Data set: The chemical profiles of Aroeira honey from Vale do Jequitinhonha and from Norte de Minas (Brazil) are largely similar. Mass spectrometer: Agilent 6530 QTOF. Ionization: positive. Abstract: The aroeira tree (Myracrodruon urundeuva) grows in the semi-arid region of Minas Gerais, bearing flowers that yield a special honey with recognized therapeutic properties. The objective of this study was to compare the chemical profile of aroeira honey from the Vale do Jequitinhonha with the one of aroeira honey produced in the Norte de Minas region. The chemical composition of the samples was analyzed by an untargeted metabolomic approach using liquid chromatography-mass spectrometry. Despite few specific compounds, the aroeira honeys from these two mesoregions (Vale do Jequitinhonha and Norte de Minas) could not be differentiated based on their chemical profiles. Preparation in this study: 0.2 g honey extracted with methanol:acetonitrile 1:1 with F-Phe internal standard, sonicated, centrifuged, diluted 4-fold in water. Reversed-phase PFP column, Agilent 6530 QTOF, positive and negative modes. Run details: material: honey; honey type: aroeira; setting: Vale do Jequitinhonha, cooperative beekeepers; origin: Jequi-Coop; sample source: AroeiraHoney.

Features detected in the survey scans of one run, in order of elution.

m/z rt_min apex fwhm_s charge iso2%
374.165 2.85 1.2e3 9 - -
280.997 2.85 1.2e3 13 - -
230.103 2.85 1.2e3 10 - -
207.028 2.85 1.0e3 16 - -
263.563 2.85 9.8e2 7 - -
133.051 2.85 9.6e2 8 - -
277.091 2.85 9.4e2 5 - -
390.138 2.86 2.4e3 6 - -
286.093 2.86 2.2e3 10 - -
368.111 2.86 1.7e3 18 - -
254.955 2.86 1.3e3 4 - -
215.016 2.86 1.1e3 5 - -
114.063 2.86 9.8e2 10 - -
212.925 2.86 9.6e2 11 - -
182.997 2.87 3.5e3 15 - -
261.027 2.87 2.0e3 5 - -
417.049 2.87 2.0e3 22 - -
495.019 2.87 1.2e3 16 - -
185.006 2.87 1.1e3 3 - -
110.071 2.87 2.2e3 16 - -
422.166 2.87 2.1e3 12 - -
128.954 2.87 1.6e3 11 - -
332.967 2.87 1.6e3 21 - -
110.010 2.87 1.5e3 12 - -
437.125 2.87 1.5e3 3 - -
335.132 2.87 1.4e3 4 - -
156.958 2.87 1.3e3 18 - -
301.015 2.87 1.3e3 10 - -
139.018 2.87 1.2e3 6 - -
296.125 2.88 3.6e3 11 - -
541.174 2.88 1.9e3 16 - -
281.575 2.88 1.6e3 3 - -
182.535 2.88 1.2e3 9 - -
212.055 2.88 1.2e3 6 - -
236.148 2.88 1.0e3 6 - -
124.040 2.89 2.8e3 9 - -
300.114 2.89 1.4e3 4 - -
399.078 2.89 1.2e3 11 - -
325.072 2.89 1.0e3 9 - -
114.948 2.90 3.5e3 26 - -
272.966 2.90 2.0e3 10 - -
451.033 2.90 2.0e3 19 - -
142.086 2.90 1.6e3 8 - -
188.090 2.90 1.5e3 7 - -
205.064 2.90 1.4e3 11 - -
168.957 2.90 1.4e3 11 - -
499.153 2.90 1.1e3 11 - -
525.143 2.90 1.0e3 7 - -
363.090 2.91 3.6e3 13 - -
381.145 2.91 3.2e3 220 - -
124.991 2.91 2.3e3 19 - -
437.056 2.91 2.2e3 22 - -
130.992 2.91 2.0e3 34 - -
479.047 2.91 1.8e3 17 - -
249.037 2.91 1.4e3 6 - -
289.004 2.91 1.4e3 4 - -
198.116 2.91 1.3e3 10 - -
233.026 2.91 9.7e2 13 - -
137.967 2.91 9.5e2 4 - -
180.976 2.92 1.4e3 8 - -
122.968 2.92 1.3e3 3 - -
289.001 2.92 1.0e3 13 - -
441.298 2.92 9.8e2 5 - -
111.008 2.92 9.4e2 12 - -
122.097 2.92 3.5e3 2 - -
120.056 2.92 2.3e3 7 - -
289.091 2.92 2.2e3 18 - -
427.076 2.92 1.8e3 23 - -
109.944 2.92 1.4e3 5 - -
259.080 2.92 1.3e3 4 - -
313.100 2.92 1.1e3 5 - -
265.050 2.92 1.1e3 2 - -
109.101 2.92 9.3e2 5 - -
121.029 2.93 2.4e3 16 - -
599.110 2.93 1.2e3 16 - -
183.024 2.93 1.1e3 7 - -
179.071 2.93 1.0e3 3 - -
244.119 2.94 2.2e3 5 - -
393.297 2.94 2.2e3 9 - -
180.065 2.94 1.6e3 4 - -
297.240 2.94 1.4e3 12 - -
329.174 2.94 1.3e3 6 - -
215.014 2.94 1.3e3 7 - -
136.076 2.94 1.3e3 5 - -
127.073 2.94 1.2e3 20 - -
129.069 2.94 1.1e3 9 - -
265.024 2.95 4.0e3 32 - -
126.055 2.95 2.6e3 8 - -
329.172 2.95 1.4e3 12 - -
315.156 2.95 1.3e3 8 - -
393.103 2.95 1.2e3 4 - -
281.571 2.95 1.2e3 6 - -
295.013 2.95 1.2e3 8 - -
112.955 2.95 1.1e3 16 - -
263.131 2.95 1.1e3 6 - -
271.263 2.95 1.1e3 4 - -
243.018 2.95 1.1e3 6 - -
150.115 2.95 9.6e2 3 - -
185.005 2.95 9.3e2 14 - -
353.301 2.95 9.3e2 12 - -
497.057 2.96 2.4e3 19 - -
126.092 2.96 2.3e3 10 - -
259.083 2.96 1.4e3 10 - -
173.027 2.96 1.2e3 4 - -
437.128 2.96 9.3e2 16 - -
362.100 2.97 1.7e3 3 - -
249.043 2.97 1.7e3 11 - -
286.091 2.97 1.4e3 7 - -
409.133 2.97 1.3e3 4 - -
363.087 2.98 2.1e3 14 - -
451.029 2.98 1.9e3 7 - -
322.151 2.98 1.6e3 13 - -
167.029 2.98 1.3e3 5 - -
229.029 2.98 9.6e2 6 - -
185.040 2.98 3.2e3 23 - -
126.970 2.98 1.7e3 21 - -
305.084 2.99 1.9e3 15 - -
247.078 2.99 1.6e3 6 - -
453.026 2.99 1.3e3 12 - -
275.993 2.99 9.9e2 9 - -
277.049 2.99 9.8e2 3 - -
241.023 2.99 9.8e2 7 - -
143.082 3.00 1.3e3 16 - -
156.020 3.00 1.1e3 7 - -
140.960 3.00 1.1e3 3 - -
150.077 3.00 1.1e3 7 - -
273.185 3.00 1.0e3 11 - -
141.003 3.00 9.4e2 7 - -
254.995 3.01 1.9e3 31 - -
622.257 3.01 1.5e3 4 - -
180.973 3.01 1.3e3 5 - -
182.964 3.01 1.0e3 11 - -
333.115 3.02 2.7e3 6 - -
418.133 3.02 1.4e3 7 - -
443.126 3.02 1.2e3 4 - -
460.201 3.02 1.0e3 5 - -
317.085 3.03 3.4e3 7 - -
321.117 3.03 2.8e3 4 - -
146.084 3.03 2.8e3 6 - -
279.161 3.03 1.6e3 3 - -
216.086 3.03 1.1e3 5 - -
302.085 3.03 2.2e3 4 - -
292.142 3.03 1.2e3 5 - -
511.160 3.03 1.2e3 14 - -
459.123 3.03 1.1e3 7 - -
122.969 3.03 9.8e2 7 - -
511.167 3.04 1.6e3 7 - -
294.110 3.04 1.2e3 7 - -
301.017 3.04 1.1e3 11 - -
112.076 3.04 1.1e3 7 - -
310.143 3.04 1.1e3 6 - -
286.095 3.04 1.1e3 4 - -
382.146 3.04 9.4e2 7 - -
398.203 3.04 9.2e2 10 - -
172.097 3.05 2.9e3 5 - -
254.997 3.05 1.6e3 7 - -
212.923 3.05 1.2e3 13 - -
189.015 3.05 1.0e3 8 - -
174.970 3.06 2.2e3 9 - -
114.058 3.06 9.8e2 6 - -
124.039 3.07 3.2e3 6 - -
202.109 3.07 1.6e3 8 - -
223.067 3.07 9.2e2 7 - -
203.104 3.08 1.4e3 4 - -
279.158 3.08 1.2e3 2 - -
407.117 3.09 3.6e3 6 1 -
316.995 3.09 2.5e3 32 - -
261.095 3.09 2.0e3 8 - -
279.037 3.09 1.2e3 4 - -
130.049 3.09 1.1e3 14 - -
128.952 3.09 2.7e3 22 - -
349.110 3.09 2.0e3 8 - -
161.063 3.09 1.9e3 4 - -
529.156 3.09 1.3e3 8 - -
234.088 3.09 1.3e3 4 - -
156.959 3.09 1.2e3 8 - -
277.050 3.09 9.5e2 6 - -
393.101 3.10 2.1e3 6 - -
140.961 3.10 1.6e3 6 - -
239.018 3.10 1.3e3 8 - -
298.117 3.11 1.5e3 9 - -
314.087 3.12 1.4e3 5 - -
111.045 3.12 1.2e3 10 - -
174.112 3.12 1.2e3 5 - -
287.077 3.12 9.3e2 5 - -
245.122 3.13 2.3e3 10 - -
144.981 3.13 1.7e3 24 - -
156.103 3.13 1.3e3 8 - -
259.040 3.13 1.1e3 6 - -
146.080 3.14 1.9e3 4 - -
170.082 3.14 1.1e3 4 - -
166.958 3.14 1.1e3 6 - -
198.112 3.14 1.9e3 10 - -
427.077 3.14 1.7e3 15 - -
141.002 3.14 1.2e3 5 - -
332.137 3.14 9.8e2 7 - -
127.073 3.15 1.2e3 9 - -
277.000 3.15 1.0e3 7 - -
435.015 3.15 1.0e3 3 - -
160.097 3.15 9.8e2 10 - -
159.024 3.15 9.7e2 5 - -
168.960 3.15 9.6e2 8 - -
219.018 3.16 1.5e3 13 - -
441.801 3.16 1.1e3 21 1 -
182.037 3.17 1.2e3 3 - -
382.149 3.17 9.5e2 16 - -
196.953 3.17 9.4e2 15 - -
161.067 3.18 2.4e3 7 - -
182.081 3.18 1.2e3 3 - -
128.108 3.18 1.1e3 9 - -
349.071 3.18 9.5e2 7 - -
122.098 3.19 3.1e3 5 - -
414.271 3.19 2.2e3 29 - -
109.944 3.19 1.7e3 4 - -
122.968 3.19 1.6e3 7 - -
125.928 3.19 1.3e3 2 - -
200.127 3.19 1.2e3 5 - -
167.032 3.19 1.1e3 3 - -
259.082 3.19 9.6e2 3 - -
122.096 3.19 2.6e3 4 - -
124.040 3.19 2.5e3 4 - -
353.302 3.19 1.1e3 15 - -
105.034 3.19 1.1e3 7 - -
479.169 3.19 9.6e2 4 - -
125.024 3.19 9.5e2 13 - -
263.234 3.19 9.3e2 4 - -
121.030 3.20 3.0e3 9 - -
279.161 3.20 2.2e3 5 - -
509.147 3.20 1.0e3 4 - -
114.092 3.20 9.4e2 12 - -
278.159 3.21 1.2e3 4 - -
104.009 3.21 1.2e3 5 - -
297.240 3.22 1.4e3 7 - -
187.019 3.22 1.4e3 13 - -
271.263 3.22 1.0e3 13 - -
102.128 3.22 9.5e2 16 - -
263.238 3.23 1.0e3 5 - -
287.124 3.23 9.2e2 14 - -
162.076 3.24 2.3e3 5 - -
398.200 3.24 1.7e3 5 - -
250.088 3.24 9.8e2 9 - -
193.930 3.24 9.5e2 7 - -
205.066 3.24 9.4e2 3 - -
114.997 3.25 1.1e3 7 - -
140.987 3.25 1.9e3 7 - -
114.066 3.25 9.6e2 6 - -
241.945 3.26 1.9e3 52 - -
246.133 3.26 1.5e3 14 - -
180.975 3.27 1.4e3 23 - -
198.970 3.27 1.2e3 8 - -
249.046 3.27 1.2e3 4 - -
239.015 3.27 1.0e3 7 - -
142.992 3.28 1.2e3 8 - -
273.103 3.28 1.0e3 12 - -
232.130 3.29 2.4e3 5 - -
143.018 3.29 1.1e3 6 - -
440.177 3.29 1.0e3 4 - -
234.990 3.29 1.0e3 4 - -
189.013 3.29 9.6e2 10 - -
126.064 3.30 9.8e2 3 - -
261.095 3.31 2.7e3 6 - -
140.957 3.31 1.6e3 12 - -
166.959 3.31 1.3e3 6 - -
155.017 3.31 1.1e3 5 - -
379.125 3.31 9.9e2 9 - -
212.927 3.31 9.6e2 3 - -
234.139 3.32 1.8e3 5 - -
190.144 3.32 1.2e3 4 - -
172.098 3.32 1.1e3 6 - -
152.904 3.33 1.8e3 24 - -
259.081 3.33 1.7e3 6 - -
464.373 3.34 2.3e3 4 - -
142.088 3.34 1.3e3 4 - -
217.070 3.34 1.3e3 2 - -
465.376 3.34 1.3e3 2 - -
185.040 3.34 1.2e3 4 - -
368.145 3.34 1.1e3 3 - -
289.092 3.34 9.3e2 6 - -
102.127 3.36 1.4e3 7 - -
424.181 3.36 2.3e3 5 - -
122.967 3.36 2.1e3 4 - -
114.092 3.36 1.4e3 3 - -
116.108 3.36 1.2e3 5 - -
286.090 3.36 1.1e3 4 - -
123.045 3.36 1.1e3 5 - -
506.189 3.36 1.1e3 3 - -
124.040 3.37 3.8e3 3 - -
407.117 3.37 3.7e3 3 - -
380.193 3.37 3.4e3 3 1 -
437.129 3.37 3.2e3 3 - -
312.113 3.37 2.7e3 3 1 -
344.136 3.37 2.6e3 2 - -
122.097 3.37 2.2e3 4 - -
276.092 3.37 2.1e3 4 - -
109.944 3.37 1.9e3 5 - -
399.203 3.37 1.6e3 6 - -
115.040 3.37 1.6e3 27 - -
509.146 3.37 1.6e3 2 - -
180.067 3.37 1.5e3 3 - -
201.131 3.37 1.4e3 2 - -
130.122 3.37 1.4e3 2 - -
125.927 3.37 1.3e3 6 - -
146.117 3.37 1.3e3 6 - -
162.072 3.37 1.3e3 6 - -
105.035 3.37 1.3e3 3 - -
128.107 3.37 1.3e3 4 - -
186.967 3.37 1.1e3 3 - -
122.061 3.37 9.4e2 6 - -
363.091 3.38 3.8e3 4 - -
192.067 3.38 2.3e3 4 - -
296.079 3.38 2.0e3 3 - -
142.051 3.38 1.9e3 3 - -
333.117 3.38 1.8e3 4 - -
162.076 3.38 1.7e3 4 - -
350.178 3.38 1.7e3 3 - -
330.055 3.38 1.5e3 3 - -
476.137 3.38 1.4e3 3 - -
317.121 3.38 1.2e3 3 - -
250.106 3.38 1.1e3 3 - -
140.108 3.38 1.1e3 3 - -
290.162 3.38 9.9e2 4 - -
347.095 3.39 3.3e3 4 - -
158.118 3.39 3.3e3 3 - -
329.086 3.39 2.5e3 5 - -
114.056 3.39 2.0e3 4 - -
303.067 3.39 1.5e3 4 - -
297.244 3.39 9.8e2 5 - -
158.155 3.41 1.8e3 4 - -
146.081 3.41 1.5e3 6 - -
102.128 3.41 1.4e3 11 - -
130.994 3.41 1.2e3 5 - -
255.270 3.41 9.4e2 6 - -
114.951 3.42 1.3e3 7 - -
186.971 3.42 1.0e3 8 - -
201.006 3.43 1.0e3 6 - -
219.042 3.44 1.3e3 5 - -
107.050 3.45 1.1e3 11 - -
134.944 3.45 9.3e2 5 - -
141.001 3.46 1.1e3 6 - -
252.956 3.46 1.0e3 5 - -
111.044 3.46 1.3e3 16 - -
219.018 3.46 1.3e3 12 - -
179.072 3.46 1.2e3 17 - -
392.286 3.46 9.5e2 9 - -
134.061 3.47 1.8e3 6 - -
244.944 3.47 1.7e3 25 - -
441.805 3.47 1.4e3 6 - -
125.928 3.49 1.5e3 4 - -
157.008 3.50 1.3e3 20 - -
371.318 3.50 1.0e3 12 - -
366.108 3.51 1.9e3 6 - -
114.948 3.52 1.6e3 3 - -
270.969 3.52 1.2e3 12 - -
141.961 3.52 1.1e3 8 - -
141.004 3.52 1.0e3 4 - -
207.031 3.52 9.7e2 15 - -
353.304 3.53 1.2e3 15 - -
102.997 3.55 1.0e3 3 - -
149.057 3.57 1.5e3 9 - -
441.801 3.57 1.2e3 38 1 -
125.024 3.57 9.9e2 21 - -
146.082 3.57 1.5e3 7 - -
120.954 3.58 2.4e3 48 - -
130.992 3.58 1.2e3 8 - -
185.045 3.58 1.1e3 6 - -
315.161 3.58 9.7e2 3 - -
382.150 3.58 9.5e2 8 - -
166.959 3.59 1.8e3 29 - -
419.316 3.61 1.3e3 41 - -
219.050 3.61 1.1e3 10 - -
239.019 3.62 1.0e3 6 - -
110.071 3.63 1.7e3 19 - -
271.263 3.63 1.4e3 6 - -
218.180 3.63 1.4e3 3 - -
142.907 3.63 1.2e3 18 - -
122.097 3.63 2.8e3 3 - -
109.944 3.63 2.0e3 3 - -
161.061 3.63 1.9e3 9 - -
366.110 3.63 1.3e3 12 - -
255.268 3.63 1.0e3 7 - -
441.295 3.63 9.4e2 5 - -
122.968 3.64 2.0e3 13 - -
109.103 3.64 9.9e2 5 - -
134.061 3.65 1.4e3 4 - -
114.067 3.66 1.0e3 20 - -
149.060 3.67 1.7e3 4 - -
256.082 3.67 1.4e3 7 - -
204.057 3.67 1.2e3 15 - -
120.908 3.67 9.5e2 2 - -
116.932 3.68 1.3e3 14 - -
185.042 3.68 1.2e3 4 - -
127.072 3.68 1.1e3 15 - -
240.943 3.68 2.5e3 96 - -
112.956 3.68 1.6e3 6 - -
274.092 3.68 1.4e3 7 - -
243.943 3.68 9.3e2 23 - -
130.051 3.69 2.3e3 9 - -
238.072 3.69 1.8e3 12 - -
301.213 3.69 1.2e3 3 - -
239.015 3.70 9.2e2 7 - -
